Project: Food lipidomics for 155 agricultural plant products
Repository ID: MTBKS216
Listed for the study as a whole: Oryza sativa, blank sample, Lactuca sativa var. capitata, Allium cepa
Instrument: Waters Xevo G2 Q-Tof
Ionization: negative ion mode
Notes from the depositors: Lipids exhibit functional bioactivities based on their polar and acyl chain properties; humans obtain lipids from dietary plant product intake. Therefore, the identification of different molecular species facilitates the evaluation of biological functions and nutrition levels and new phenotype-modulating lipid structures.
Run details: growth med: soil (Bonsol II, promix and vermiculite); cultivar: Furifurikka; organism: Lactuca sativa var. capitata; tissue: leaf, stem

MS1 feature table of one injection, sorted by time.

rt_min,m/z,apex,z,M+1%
7.16,769.4414,2.6e2,-,-
7.16,1450.9631,2.4e2,-,-
7.17,830.6439,3.0e2,-,-
7.17,938.5297,2.5e2,-,-
7.17,121.0418,2.0e2,-,-
7.18,937.5272,1.9e2,-,-
7.18,123.0582,2.2e2,-,-
7.18,692.4401,1.6e2,-,-
7.18,150.0681,1.6e2,-,-
7.19,951.5235,1.9e2,-,-
7.19,180.8415,5.9e2,-,-
7.19,123.0537,1.9e2,-,-
7.20,697.4788,5.9e2,-,-
7.20,1446.9511,4.6e2,-,-
7.20,144.8821,3.4e2,-,-
7.20,734.4591,2.5e2,-,-
7.20,130.0397,1.6e2,-,-
7.20,106.0396,3.2e2,-,-
7.20,187.9437,1.8e2,-,-
7.21,669.4528,6.1e2,-,-
7.21,322.7218,2.7e2,-,-
7.21,945.5238,1.8e2,-,-
7.21,694.4497,6.0e2,-,-
7.21,791.4071,3.6e2,-,-
7.21,1443.9121,2.7e2,-,-
7.21,286.7594,2.3e2,-,-
7.21,110.0429,2.6e2,-,-
7.21,756.4417,2.6e2,-,-
7.21,791.4378,2.3e2,-,-
7.22,127.0515,2.5e2,-,-
7.22,1062.8299,2.0e2,-,-
7.22,753.4196,1.9e2,-,-
7.22,124.0525,3.6e2,-,-
7.22,144.8850,2.1e2,-,-
7.22,106.0418,2.0e2,-,-
7.23,107.0235,1.6e2,-,-
7.23,755.4329,1.6e2,-,-
7.24,939.5218,2.2e2,-,-
7.24,793.4147,2.1e2,-,-
7.24,137.0069,1.9e2,-,-
7.24,1447.9601,5.9e2,-,-
7.24,142.8796,2.9e2,-,-
7.24,692.4367,2.4e2,-,-
7.25,941.7295,2.9e2,-,-
7.25,533.5220,2.8e2,-,-
7.25,322.7184,2.0e2,-,-
7.26,195.8110,4.0e2,-,-
7.26,144.8817,3.3e2,-,-
7.26,769.4363,2.4e2,-,-
7.26,1061.8404,1.8e2,-,-
7.26,324.7183,1.6e2,-,-
7.26,791.4221,2.0e2,-,-
7.26,793.4422,2.0e2,-,-
7.27,1445.9429,5.2e2,-,-
7.27,842.6026,2.8e2,-,-
7.27,802.5641,1.6e2,-,-
7.27,322.7102,1.6e2,-,-
7.28,696.4632,5.8e2,-,-
7.28,669.4564,5.6e2,-,-
7.28,691.4272,2.7e2,-,-
7.28,673.4690,2.1e2,-,-
7.29,951.5148,3.7e2,-,-
7.29,937.5379,3.6e2,-,-
7.29,139.0048,1.9e2,-,-
7.29,670.4465,3.0e2,-,-
7.29,199.8023,2.7e2,-,-
7.30,1444.9574,2.5e2,-,-
7.30,1449.9582,3.0e2,-,-
7.30,485.2821,2.0e2,-,-
7.31,197.8098,3.6e2,-,-
7.31,195.8104,3.3e2,-,-
7.31,870.6194,2.5e2,-,-
7.31,794.4470,2.4e2,-,-
7.32,769.4407,2.2e2,-,-
7.32,534.5326,3.1e2,-,-
7.32,136.0536,1.6e2,-,-
7.33,134.0395,1.6e2,-,-
7.33,791.4338,2.1e2,-,-
7.33,127.0507,1.8e2,-,-
7.34,937.5308,4.1e2,-,-
7.34,691.4414,3.2e2,-,-
7.34,142.8818,2.7e2,-,-
7.34,1066.8563,1.8e2,-,-
7.35,1449.9714,3.0e2,-,-
7.35,322.7193,1.9e2,-,-
7.35,870.6511,2.6e2,-,-
7.36,180.8386,6.5e2,-,-
7.36,697.4794,5.8e2,-,-
7.36,791.4166,3.0e2,-,-
7.36,1423.9718,3.0e2,-,-
7.36,780.4516,2.9e2,-,-
7.36,937.5310,6.7e2,-,-
7.37,707.4455,1.6e2,-,-
7.38,734.4664,1.7e2,-,-
7.38,322.7151,1.7e2,-,-
7.38,199.8046,1.7e2,-,-
7.39,930.7467,2.6e2,-,-
7.39,694.4594,4.0e2,-,-
7.39,938.5517,2.5e2,-,-
7.39,951.5118,2.5e2,-,-
7.39,929.7496,2.0e2,-,-
7.39,1450.9889,1.9e2,-,-
7.40,1445.9293,3.6e2,1,67
7.40,136.0508,2.3e2,-,-
7.40,148.0526,2.0e2,-,-
7.40,769.4318,2.4e2,-,-
7.40,842.5970,1.6e2,-,-
7.41,694.4501,4.7e2,-,-
7.41,127.0528,1.6e2,-,-
7.41,828.5754,3.9e2,-,-
7.41,941.7475,3.1e2,-,-
7.41,144.8832,3.2e2,-,-
7.41,919.7123,1.7e2,-,-
7.42,106.0393,2.2e2,-,-
7.42,699.4991,1.9e2,-,-
7.42,955.7574,4.3e2,-,-
7.43,180.8410,6.8e2,-,-
7.43,697.4692,3.5e2,-,-
7.43,199.8047,3.0e2,-,-
7.44,696.4795,5.7e2,-,-
7.44,941.7390,3.6e2,-,-
7.44,758.4683,2.2e2,-,-
7.44,187.9401,2.1e2,-,-
7.44,124.0485,2.0e2,-,-
7.44,120.0576,1.6e2,-,-
7.44,195.8121,3.2e2,-,-
7.44,757.4545,1.6e2,-,-
7.45,710.6405,5.2e2,1,20
7.45,937.5319,3.8e2,-,-
7.45,673.4809,2.9e2,-,-
7.46,791.4173,3.1e2,-,-
7.46,691.4408,4.9e2,-,-
7.47,956.7573,3.1e2,-,-
7.47,769.4411,2.8e2,-,-
7.47,197.8103,3.8e2,-,-
7.47,939.5454,2.3e2,-,-
7.48,139.0084,2.0e2,-,-
7.48,942.7596,1.8e2,-,-
7.48,734.4732,1.6e2,-,-
7.48,957.7730,2.3e2,-,-
7.48,945.7191,2.2e2,-,-
7.48,696.4716,6.8e2,-,-
7.48,710.6521,6.0e2,-,-
7.48,144.8800,4.1e2,-,-
7.48,944.7544,2.3e2,-,-
7.49,1448.9693,3.6e2,-,-
7.49,793.4392,2.8e2,-,-
7.49,769.4219,2.6e2,-,-
7.49,699.4748,2.3e2,-,-
7.49,1445.9496,5.7e2,-,-
7.49,694.4589,4.6e2,-,-
7.49,322.7163,1.9e2,-,-
7.49,219.8439,1.6e2,-,-
7.50,148.0505,2.2e2,-,-
7.50,142.8832,2.1e2,-,-
7.50,990.8182,3.3e2,-,-
7.50,945.7637,3.2e2,-,-
7.50,763.4578,2.2e2,-,-
7.50,601.5579,3.1e2,-,-
7.51,670.4564,3.0e2,-,-
7.52,938.5349,5.7e2,1,37
7.52,602.5568,2.0e2,-,-
7.52,975.8249,2.2e2,-,-
7.53,969.7854,4.5e2,-,-
7.53,934.7380,3.9e2,-,-
7.53,990.7952,2.7e2,-,-
7.53,756.4343,2.1e2,-,-
7.53,709.6326,6.3e2,-,-
7.53,945.7417,5.2e2,1,54
7.53,937.5383,3.5e2,-,-
7.53,124.0515,2.2e2,-,-
7.53,767.4078,1.7e2,-,-
7.53,933.7293,3.7e2,-,-
7.53,859.6881,2.7e2,-,-
7.53,320.7158,2.4e2,-,-
7.53,562.5331,2.0e2,-,-
7.53,106.0430,1.6e2,-,-
7.54,150.0657,2.0e2,-,-
7.54,699.6216,2.0e2,-,-
7.54,670.4499,2.5e2,-,-
7.54,802.5754,1.8e2,-,-
7.55,684.6283,7.0e2,1,21
7.55,709.6429,6.6e2,-,-
7.55,601.5613,5.3e2,-,-
7.55,1449.9760,3.8e2,-,-
7.55,960.7592,3.2e2,-,-
7.55,1446.9550,3.6e2,-,-
7.55,195.8141,4.2e2,-,-
7.55,975.8116,3.6e2,-,-
7.55,691.4308,3.4e2,-,-
7.55,106.0403,2.6e2,-,-
7.55,969.7695,2.6e2,-,-
7.56,694.4522,6.9e2,-,-
7.56,973.7551,3.7e2,-,-
7.56,951.5224,2.1e2,-,-
7.56,673.5929,4.3e2,-,-
7.56,673.4764,4.3e2,-,-
7.56,197.8050,4.0e2,-,-
7.56,698.4724,2.0e2,-,-
7.57,699.4999,3.9e2,-,-
